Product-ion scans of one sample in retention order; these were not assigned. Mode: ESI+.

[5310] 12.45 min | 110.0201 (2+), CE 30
strong (>30%): 97.4228
medium (5-30%): 90.7979 98.3913

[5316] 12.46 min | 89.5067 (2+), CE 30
strong (>30%): 87.0042 113.9637 131.9742
medium (5-30%): 72.9376 77.9991 96.0093 98.5121 108.9584 154.9903
weak (<5%): 55.9351 75.4965 86.5055 87.5058 88.0042 89.5068 97.0096 110.0201 114.9658 115.9640

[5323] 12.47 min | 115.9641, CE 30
strong (>30%): 66.9883 93.5854 95.2209 113.9641

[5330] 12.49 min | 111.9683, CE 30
strong (>30%): 68.0624 97.4226
medium (5-30%): 53.1115 81.1921 97.1571

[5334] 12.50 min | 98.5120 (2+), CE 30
strong (>30%): 56.9429 57.9355 72.9377 87.0043 113.9639 131.9743
medium (5-30%): 51.4102 55.0550 55.9351 56.6343 61.3346 71.9301 79.0547 81.0704 87.0092 87.5059 90.9479 96.0093 97.0099 98.5124 103.8095 115.9641 116.9724 133.9746 136.7510 140.4421 150.4858 154.9910

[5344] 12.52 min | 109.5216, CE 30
strong (>30%): 56.6596 60.0047 78.7329 85.8157

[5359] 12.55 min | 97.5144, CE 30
strong (>30%): 55.9352 56.9430 72.9377 87.0043 90.9478
medium (5-30%): 55.0551 57.9356 86.0067 96.0096
weak (<5%): 70.0298 70.0658 71.0616 71.9300 71.9408 79.0549 81.0706 94.0118

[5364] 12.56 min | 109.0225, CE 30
strong (>30%): 68.4871 97.4249
medium (5-30%): 52.6236 63.1840 65.0260 68.4844 88.8899 94.5058

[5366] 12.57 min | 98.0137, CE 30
strong (>30%): 56.9429 57.9355 72.9377 87.0043 90.9479
medium (5-30%): 55.9351 81.0702 96.0095
weak (<5%): 59.0280 70.0658

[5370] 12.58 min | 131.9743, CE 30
strong (>30%): 88.0044 97.0097 98.0075
medium (5-30%): 58.0861 72.9377 86.0976 89.0022 101.8631 113.9637 127.0096

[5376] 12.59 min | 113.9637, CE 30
strong (>30%): 52.7290 56.7768 67.8400 70.4116 71.4447 92.6230 97.8270 104.3524

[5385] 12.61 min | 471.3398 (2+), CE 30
strong (>30%): 89.0599 117.0911
medium (5-30%): 67.8698 73.0289 87.0442 95.0857 97.4277 99.0806 101.0599 110.0364 115.0754 118.0949 133.0861 175.1332 177.1122 233.1748 286.2465 291.2162 327.2017 454.3207 462.8268 576.3943 617.4106 634.4413 692.4834 750.5211 751.5213
weak (<5%): 81.0704

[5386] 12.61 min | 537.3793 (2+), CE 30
strong (>30%): 89.0599 117.0912 133.0862 175.1332
medium (5-30%): 87.0443 99.0805 101.0598 110.0361 115.0757 118.0945 131.0709 177.1132 184.0451 193.0498 206.0588 233.1759 302.0789 459.2815 592.3952 650.4323 708.4746 766.5192 767.5222 824.5596 825.5574 882.6022 883.6041
weak (<5%): 302.5817

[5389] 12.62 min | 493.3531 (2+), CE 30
strong (>30%): 89.0600 117.0912 133.0861
medium (5-30%): 73.0291 87.0442 99.0805 101.0601 110.0367 115.0757 118.0947 175.1334 177.1124 193.0497 206.0580 233.1752 371.2278 620.4224 621.4214 678.4654 736.5076 737.5085 794.5479
weak (<5%): 131.0706 184.0446 281.1030 429.2710 772.3257 795.5513

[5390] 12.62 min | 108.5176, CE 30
strong (>30%): 68.2439 97.4245
medium (5-30%): 50.5539 51.3937 51.4987 52.2189

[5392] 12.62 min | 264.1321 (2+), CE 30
strong (>30%): 113.9639 131.9745 205.0956 214.1006 223.1061 225.6087 234.6142 246.1221
medium (5-30%): 57.0707 72.9380 83.0860 95.0856 105.0702 109.1015 154.9910 159.1172 214.6028 216.6031 223.6075 226.1099 232.1116 235.1162 241.1159 243.6189 255.1264 269.1902 337.2517 343.1367

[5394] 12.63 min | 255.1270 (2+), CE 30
strong (>30%): 68.2997 95.0856 98.9842 107.0857 109.1012 113.9637 131.9744 205.0959 214.1005 223.1058 225.6083 234.6140 237.1852 246.1216
medium (5-30%): 69.0705 81.0704 83.0859 97.4258 105.0700 121.1016 135.1171 159.1172 161.1327 191.1798 214.6010 223.6075 232.0275 235.1155

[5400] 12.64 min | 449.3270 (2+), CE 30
strong (>30%): 89.0600 117.0911 175.1334
medium (5-30%): 68.0602 68.0632 81.0706 87.0442 97.4250 99.0805 110.0368 115.0758 118.0947 122.0277 133.0861 177.1127 233.1752 283.1761 341.2159 402.5886 431.3169 515.3474 573.3870 590.4080 648.4557 649.4652 706.4996 707.4963 772.2518

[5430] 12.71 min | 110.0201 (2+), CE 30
strong (>30%): 67.9636 97.4224
medium (5-30%): 67.4425 119.2072

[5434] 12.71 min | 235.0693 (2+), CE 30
strong (>30%): 107.0856 135.0805
medium (5-30%): 91.0543 105.0700 108.0890 119.0857 133.0650 136.0839 144.9584 162.9690 207.0106 209.0265 225.0213 248.0372 249.0209
weak (<5%): 69.0341 72.9377 90.9478 109.0649 132.9583 158.9743 188.9848 191.0154 200.9846 226.0244 251.0372 261.0213 267.0315

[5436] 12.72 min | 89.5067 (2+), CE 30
strong (>30%): 87.0042 113.9638 131.9743
medium (5-30%): 55.9351 72.9377 77.9992 96.0094 98.5121 108.9584 115.9641 154.9904
weak (<5%): 75.4966 86.5057 87.5060 88.0043 89.5069 97.0096 110.0202 114.9662 116.9720 133.9746

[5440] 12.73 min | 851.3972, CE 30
strong (>30%): 437.1935
medium (5-30%): 438.1970

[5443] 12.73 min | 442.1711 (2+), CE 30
strong (>30%): 119.0857 135.0805 241.0618
medium (5-30%): 69.0341 107.0857 120.0891 136.0840 144.9585 174.0252 200.9848 207.0110 218.9955 225.0214 241.5635 242.0621 249.0210 281.1388 308.0986 308.6003 335.0582 347.0429 353.0689 469.1313
weak (<5%): 129.0548 133.0649 188.9847 237.0063 415.2121

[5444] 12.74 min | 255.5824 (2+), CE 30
strong (>30%): 107.0856 135.0805
medium (5-30%): 119.0857 136.0840 144.9585 200.9847 207.0107 225.0213 249.0209
weak (<5%): 90.9478 91.0543 105.0701 108.0890 132.9584 133.0650 162.9690 188.9846 209.0269 218.9956 248.0377 251.0373 261.0211 263.0370 267.0316 275.0369 290.0481 335.0584

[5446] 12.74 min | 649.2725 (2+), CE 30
strong (>30%): 119.0856 135.0805
medium (5-30%): 101.0598 107.0856 120.0890 133.0859 207.0106 225.0213 241.0618 308.0983 353.0686 375.1351 415.2119 469.1313 487.1422 883.3357 884.3384
weak (<5%): 91.0542 110.0364 133.0649 193.0499 200.9846 249.0207 281.1382 308.6000 335.0583 375.6368 767.2734

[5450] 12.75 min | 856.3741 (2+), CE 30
strong (>30%): 119.0856 133.0860 135.0805 149.0236 193.0497 883.3347
medium (5-30%): 120.0892 177.1122 184.0444 206.0576 207.0118 225.0214 237.0766 281.1028 281.1394 302.0791 308.0980 375.1355 375.6352 385.0916 398.0998 398.6016 415.2119 429.1172 469.1312 487.1419 767.2770 884.3391

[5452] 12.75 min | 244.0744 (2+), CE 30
strong (>30%): 67.7582 70.6236 84.0812 449.6111 469.6099

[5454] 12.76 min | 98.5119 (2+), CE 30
strong (>30%): 56.9428 57.9356 72.9377 81.0704 87.0043 113.9638
medium (5-30%): 51.4103 52.1123 55.0552 55.9352 60.3685 64.9960 71.9298 76.5670 77.6896 90.9481 96.0097 97.0098 98.5125 116.9725 131.9746 133.9739

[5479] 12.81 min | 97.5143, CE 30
strong (>30%): 55.9350 56.9429 72.9377 87.0043 90.9478
medium (5-30%): 55.0551 57.9355 79.0548 96.0096
weak (<5%): 70.0657

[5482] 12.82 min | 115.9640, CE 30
strong (>30%): 51.4232 74.5469 74.9889 83.5197 85.0703 97.4247 98.1453 99.5740

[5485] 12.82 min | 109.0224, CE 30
strong (>30%): 68.6495 87.4326 97.4269
medium (5-30%): 58.3603 87.8796

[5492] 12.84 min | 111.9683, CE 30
strong (>30%): 56.6054 62.1919 68.4257 68.7230 68.7269 75.8257 87.2326 88.6001 97.4270 102.5278

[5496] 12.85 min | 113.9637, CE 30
strong (>30%): 52.5085 54.3772 70.8577 77.7299 77.8443 85.8619 97.4208

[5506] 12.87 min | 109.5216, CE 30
strong (>30%): 56.0658 61.0297 61.9149 62.0589 63.0221 65.0190 66.9274 67.0031 69.9671 72.0737 76.9000 78.9710 81.0117 86.9112 91.0823 96.1125 96.9274 102.0441 102.8708

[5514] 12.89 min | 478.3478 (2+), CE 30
strong (>30%): 117.0911 175.1330
medium (5-30%): 68.0559 87.0443 88.0395 89.0599 97.4259 99.0806 101.0601 115.0752 133.0857 233.1752 283.1757 341.2172 590.4111 648.4527 706.4973 707.4962 764.5330 765.5382
weak (<5%): 73.0289 101.0961 118.0945 155.0105 177.1123 291.2181 306.2804 649.4542

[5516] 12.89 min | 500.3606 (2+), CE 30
strong (>30%): 87.0443 89.0599 117.0911
medium (5-30%): 73.0290 81.0704 95.0856 99.0806 101.0596 110.0361 115.0755 118.0947 126.0222 128.0176 133.0859 165.0914 175.1327 177.1123 193.0504 233.1755 327.2023 634.4374 692.4770 693.4806 750.5226 751.5222 808.5677
weak (<5%): 97.4275 675.4562

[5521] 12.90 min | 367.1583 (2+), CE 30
strong (>30%): 61.0291 69.0705 73.0290 85.0287 91.0391 97.0286 309.0270 335.1673 367.1598 571.2572
medium (5-30%): 55.0550 67.0548 67.8890 69.0341 81.0703 83.0859 95.0856 97.1013 127.0389 145.0495 164.9847 206.9952 234.9902 286.1321 333.1506 336.1698 376.1939 409.2047

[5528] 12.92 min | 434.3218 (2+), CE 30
strong (>30%): 117.0911 119.0857 175.1333
medium (5-30%): 68.1190 68.1230 69.0341 87.0442 89.0600 97.4263 98.9841 101.0963 113.0000 115.0754 118.0947 120.0889 133.0865 135.0808 136.0838 177.1124 195.1227 233.1744 253.1656 417.2178 560.4012 601.4185 618.4434 619.4454 676.4852

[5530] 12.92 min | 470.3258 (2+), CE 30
strong (>30%): 85.0287 470.3269
medium (5-30%): 67.0549 79.0546 81.0701 91.0543 93.0700 95.0855 101.0598
weak (<5%): 69.0705 86.0320 89.0599 105.0698 107.0858 109.1013 117.0700 117.0911 119.0856 121.1014 129.0698 131.0855 133.1014 143.0856 144.1020 145.1015 183.0652 411.2523

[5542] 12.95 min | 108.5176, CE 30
strong (>30%): 87.6267 95.0214

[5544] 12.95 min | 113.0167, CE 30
strong (>30%): 90.7610

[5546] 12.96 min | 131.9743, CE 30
strong (>30%): 88.0045 97.0096
medium (5-30%): 54.9633 71.0027 89.0021 98.0074 106.0157 111.0206 115.9645

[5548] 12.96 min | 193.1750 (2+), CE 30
strong (>30%): 84.0810 170.1723
medium (5-30%): 57.0706 71.0861 86.0967 135.0442 149.0235 170.6740 190.6856
weak (<5%): 85.0707 85.1014 86.0786 103.1229 138.0427 154.1228 169.9902 179.1777 241.2268 255.2442

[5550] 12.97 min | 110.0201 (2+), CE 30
strong (>30%): 68.1474 97.4219 97.4283
medium (5-30%): 64.5073 65.2302 88.9621 103.0218 186.6625

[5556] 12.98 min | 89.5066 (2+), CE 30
strong (>30%): 87.0042 113.9638 131.9743
medium (5-30%): 72.9377 77.9992 96.0094 98.5121 108.9585 115.9641 154.9904
weak (<5%): 55.9351 74.9981 75.4966 84.5015 86.5057 87.5057 88.0043 89.5068 97.0097 110.0202 116.9721 133.9747

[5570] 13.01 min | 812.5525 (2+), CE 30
strong (>30%): 357.2793 411.1987
medium (5-30%): 358.2827 409.1823 412.2020 429.2092 430.2123 447.2198 785.4804 803.4916 804.4945 821.5029
weak (<5%): 135.1169 147.1170 161.1328 175.1481 201.1640 215.1799 247.1695 275.2011 339.2688 448.2234 449.2206 452.2256 465.2310 786.4835 822.5064 857.5232

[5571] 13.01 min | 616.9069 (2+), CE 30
strong (>30%): 357.2792 411.1984
medium (5-30%): 89.0598 101.0597 117.0909 133.0860 135.1167 161.1328 175.1484 201.1637 275.2008 286.0689 358.2828 409.1824 412.2016 429.2091 430.2125 447.2196 448.2227 449.2211 785.4792 803.4905 804.4979
weak (<5%): 95.0855 110.0364 149.1328 465.2306 821.5049

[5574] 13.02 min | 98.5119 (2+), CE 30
strong (>30%): 56.9429 57.9355 72.9377 81.0703 87.0042 90.9478 113.9637
medium (5-30%): 55.9353 59.7868 61.3311 65.5321 71.9302 79.0549 88.0045 96.0096 97.0098 98.5123 107.7045 109.7683 115.9640 116.9722 119.4582 131.9742 154.9908 197.1367

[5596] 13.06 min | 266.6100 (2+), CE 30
strong (>30%): 67.0548 81.0702 95.0857 213.9565 269.9833 335.1672 415.1335 471.1597
medium (5-30%): 55.0549 62.0606 69.0705 79.0547 83.0859 93.0702 97.1014 107.0857 109.1013 121.1012 123.1169 188.9250 195.9457 226.9403 231.9682 244.9506 331.1367 333.1526 470.1588 472.1625

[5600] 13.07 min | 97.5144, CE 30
strong (>30%): 55.9350 56.9429 72.9377 87.0043 90.9477
medium (5-30%): 55.0550 57.9356 70.0659
weak (<5%): 54.0695 69.9087

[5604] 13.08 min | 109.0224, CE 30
strong (>30%): 68.6424 97.4215 97.4269
medium (5-30%): 55.8259 72.8013

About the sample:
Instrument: Thermo Scientific Q Exactive Plus
